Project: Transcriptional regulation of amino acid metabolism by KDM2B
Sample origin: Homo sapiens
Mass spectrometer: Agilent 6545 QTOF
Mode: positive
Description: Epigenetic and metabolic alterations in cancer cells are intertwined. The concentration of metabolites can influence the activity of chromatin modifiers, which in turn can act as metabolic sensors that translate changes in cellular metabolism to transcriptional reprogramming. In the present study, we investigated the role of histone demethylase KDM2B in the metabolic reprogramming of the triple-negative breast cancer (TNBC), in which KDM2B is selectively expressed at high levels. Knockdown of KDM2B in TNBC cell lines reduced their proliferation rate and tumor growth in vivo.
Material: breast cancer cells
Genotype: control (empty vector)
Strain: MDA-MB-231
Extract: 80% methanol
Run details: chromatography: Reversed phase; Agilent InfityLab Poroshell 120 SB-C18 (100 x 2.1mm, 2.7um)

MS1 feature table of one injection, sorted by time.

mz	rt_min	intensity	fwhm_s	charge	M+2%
241.227	15.60	4.6e5	15	-	-
198.185	15.60	1.6e5	29	-	-
384.218	15.60	1.6e5	15	-	-
301.140	15.61	3.0e5	4	-	-
352.247	15.61	2.0e5	4	-	-
286.237	15.62	5.6e5	7	1	-
150.026	15.62	2.8e5	4	-	-
205.085	15.63	9.7e5	6	1	-
323.232	15.63	3.0e5	5	-	-
316.284	15.63	1.9e5	6	-	-
362.253	15.63	1.6e5	8	-	-
330.169	15.65	8.1e5	4	1	-
386.232	15.65	3.0e5	3	1	-
335.124	15.65	2.6e5	4	-	-
334.294	15.65	2.0e5	4	-	-
153.005	15.65	1.6e5	39	-	-
274.273	15.66	2.3e5	6	-	-
83.086	15.66	1.9e5	126	-	-
426.319	15.67	1.7e5	3	-	-
329.183	15.68	1.0e6	4	-	-
306.193	15.68	4.9e5	5	-	-
407.125	15.68	2.9e5	4	-	-
264.195	15.68	2.5e5	4	-	-
270.242	15.68	1.6e5	3	-	-
281.295	15.69	3.8e5	3	-	-
269.246	15.70	6.9e5	6	-	-
315.252	15.70	4.6e5	6	-	-
286.273	15.71	4.0e5	4	-	-
443.111	15.71	2.9e5	4	1	-
289.236	15.71	2.8e5	7	-	-
507.142	15.71	2.5e5	6	1	-
335.232	15.74	1.9e5	4	-	-
303.206	15.74	1.7e5	4	-	-
253.227	15.75	1.3e6	6	1	-
239.200	15.75	2.2e5	7	-	-
469.127	15.76	3.3e5	5	1	-
241.215	15.77	3.4e5	10	-	-
330.263	15.78	2.6e5	6	-	-
461.078	15.80	5.0e5	5	1	27
261.184	15.81	2.2e5	5	-	-
326.377	15.82	1.1e6	4	1	-
453.367	15.82	2.3e5	4	-	-
436.326	15.82	1.9e5	6	-	-
404.300	15.82	1.8e5	14	-	-
275.106	15.83	2.4e5	5	-	-
233.189	15.83	2.1e5	5	-	-
478.336	15.83	1.6e5	17	1	-
313.188	15.85	1.6e6	3	-	-
360.361	15.85	1.4e6	4	1	-
364.295	15.85	9.1e5	4	1	-
323.232	15.85	8.4e5	4	-	-
391.130	15.85	6.1e5	4	1	13
378.274	15.85	5.4e5	4	1	-
289.190	15.85	4.8e5	4	-	-
322.248	15.85	3.8e5	4	-	-
330.336	15.85	3.4e5	3	-	-
163.111	15.85	3.3e5	4	-	-
337.108	15.85	2.8e5	4	-	-
351.125	15.85	2.6e5	4	-	-
308.232	15.85	2.1e5	3	-	-
350.279	15.85	2.1e5	3	-	-
236.200	15.87	1.6e6	4	1	-
369.134	15.87	4.0e5	4	1	33
259.166	15.87	3.5e5	4	-	-
353.163	15.87	2.6e5	4	-	-
293.173	15.88	1.1e6	8	1	-
382.315	15.89	3.0e5	4	-	-
334.222	15.90	1.7e5	4	1	-
279.206	15.91	8.6e5	53	1	-
315.195	15.91	7.7e5	5	-	-
181.038	15.91	5.2e5	93	-	-
350.341	15.91	2.7e5	4	1	-
302.231	15.91	2.2e5	13	-	-
266.211	15.91	1.9e5	4	-	-
257.210	15.92	4.3e5	5	-	-
251.200	15.92	2.3e5	7	-	-
276.216	15.92	1.8e5	8	-	-
417.320	15.92	1.8e5	4	-	-
127.979	15.94	6.0e5	479	-	-
243.195	15.94	4.3e5	6	-	-
314.268	15.94	3.5e5	5	-	-
225.184	15.94	3.2e5	4	-	-
239.200	15.94	2.8e5	23	1	-
260.221	15.94	1.9e5	5	-	-
273.205	15.95	3.7e5	6	-	-
426.342	15.95	3.0e5	4	-	-
339.344	15.95	1.8e5	36	-	-
287.221	15.95	1.7e5	4	-	-
154.955	15.96	5.4e5	233	-	-
346.330	15.97	3.1e5	4	-	-
334.294	15.97	2.3e5	4	-	-
299.305	15.99	1.0e6	4	1	-
225.220	15.99	6.3e5	6	-	-
594.161	15.99	5.0e5	4	1	-
270.242	15.99	3.7e5	6	-	-
348.273	15.99	2.9e5	8	1	-
358.294	15.99	2.3e5	7	-	-
171.989	15.99	2.2e5	272	-	-
357.171	15.99	1.9e5	5	-	-
256.226	16.01	9.7e5	4	-	-
470.368	16.01	2.8e5	5	1	-
233.189	16.02	2.2e5	6	-	-
439.153	16.02	1.8e5	4	1	-
389.111	16.03	6.1e5	9	1	19
302.231	16.03	3.0e5	10	-	-
406.137	16.03	2.7e5	8	1	-
293.173	16.04	1.3e6	5	1	-
304.247	16.04	4.0e5	6	1	-
315.252	16.04	3.5e5	7	-	-
514.395	16.04	2.0e5	5	-	-
241.215	16.06	3.1e5	8	-	-
160.005	16.08	6.0e5	381	-	-
269.211	16.08	2.4e5	36	-	-
127.073	16.08	2.1e5	101	-	-
558.420	16.08	1.9e5	4	-	-
141.958	16.09	9.5e5	305	-	-
335.232	16.09	4.6e5	4	-	-
303.206	16.09	2.6e5	4	-	-
344.315	16.09	2.4e5	16	1	-
380.289	16.09	1.6e5	4	-	-
253.227	16.10	7.6e5	8	1	-
267.267	16.10	2.6e5	75	-	-
444.308	16.10	1.6e5	4	-	-
402.356	16.11	2.0e5	3	1	-
441.132	16.12	1.6e6	4	1	5
312.325	16.12	1.4e6	19	1	-
295.225	16.12	3.3e5	13	-	-
362.289	16.12	2.7e5	11	-	-
237.220	16.15	3.5e5	9	1	-
372.347	16.15	1.8e5	6	-	-
107.049	16.16	1.1e6	4	-	-
275.221	16.16	2.3e5	4	-	-
326.324	16.16	1.9e5	10	-	-
290.268	16.17	8.8e5	11	-	-
273.242	16.17	3.0e5	6	-	-
336.227	16.18	7.9e5	4	1	-
252.195	16.18	5.3e5	4	-	-
364.258	16.18	3.5e5	4	1	-
339.336	16.18	3.5e5	10	-	-
341.182	16.18	3.1e5	4	-	-
383.126	16.18	2.4e5	5	-	-
253.216	16.19	7.1e5	4	1	-
289.255	16.19	4.4e5	4	-	-
257.210	16.19	3.7e5	5	-	-
390.284	16.19	2.3e5	6	-	-
373.258	16.19	1.8e5	5	-	-
278.174	16.20	6.7e5	4	-	-
327.253	16.20	1.9e5	19	-	-
300.288	16.22	2.1e5	22	-	-
298.273	16.23	6.8e5	6	-	-
411.122	16.23	4.6e5	4	1	-
186.981	16.23	2.2e5	280	-	-
302.268	16.23	2.0e5	3	-	-
325.320	16.24	8.5e5	6	-	-
306.263	16.24	5.1e5	6	-	-
241.227	16.24	3.2e5	7	-	-
429.113	16.25	8.4e5	4	1	-
257.247	16.26	3.6e5	4	-	-
353.352	16.26	3.1e5	16	1	-
348.252	16.26	2.3e5	3	-	-
284.189	16.26	1.9e5	6	-	-
267.242	16.27	3.6e5	3	-	-
273.205	16.27	2.1e5	6	-	-
385.133	16.27	2.0e5	7	-	-
268.262	16.29	2.2e5	5	-	-
285.242	16.32	1.7e6	5	1	-
253.216	16.32	1.2e6	4	1	-
235.205	16.32	4.0e5	3	1	-
369.124	16.32	3.2e5	4	1	-
519.142	16.32	2.8e5	7	1	-
199.169	16.33	1.4e6	4	-	-
287.220	16.33	8.9e5	4	-	-
332.279	16.33	6.7e5	3	-	-
111.117	16.33	6.4e5	4	-	-
309.203	16.33	1.8e5	4	-	-
468.307	16.34	1.1e6	5	1	5
162.989	16.34	8.0e5	134	-	-
214.216	16.39	7.7e5	4	1	-
308.278	16.39	2.4e5	5	-	-
332.331	16.40	5.0e5	99	-	-
307.190	16.40	2.9e5	17	-	-
276.216	16.40	2.6e5	5	-	-
235.168	16.40	2.4e5	6	-	-
114.055	16.40	2.3e5	18	-	-
309.325	16.40	1.8e5	4	-	-
241.227	16.43	2.3e5	4	-	-
255.231	16.44	1.2e6	5	1	-
197.010	16.44	7.5e5	232	-	-
352.305	16.44	3.8e5	4	-	-
297.242	16.47	7.8e5	8	-	-
258.242	16.47	7.4e5	6	1	-
165.987	16.47	4.5e5	226	-	-
314.268	16.47	4.1e5	5	-	-
440.409	16.47	3.8e5	3	1	-
403.232	16.47	2.7e5	4	-	-
334.309	16.47	2.0e5	10	-	-
342.299	16.47	1.7e5	6	-	-
396.332	16.48	6.7e5	4	1	-
384.347	16.48	4.5e5	15	-	-
330.263	16.48	4.5e5	3	-	-
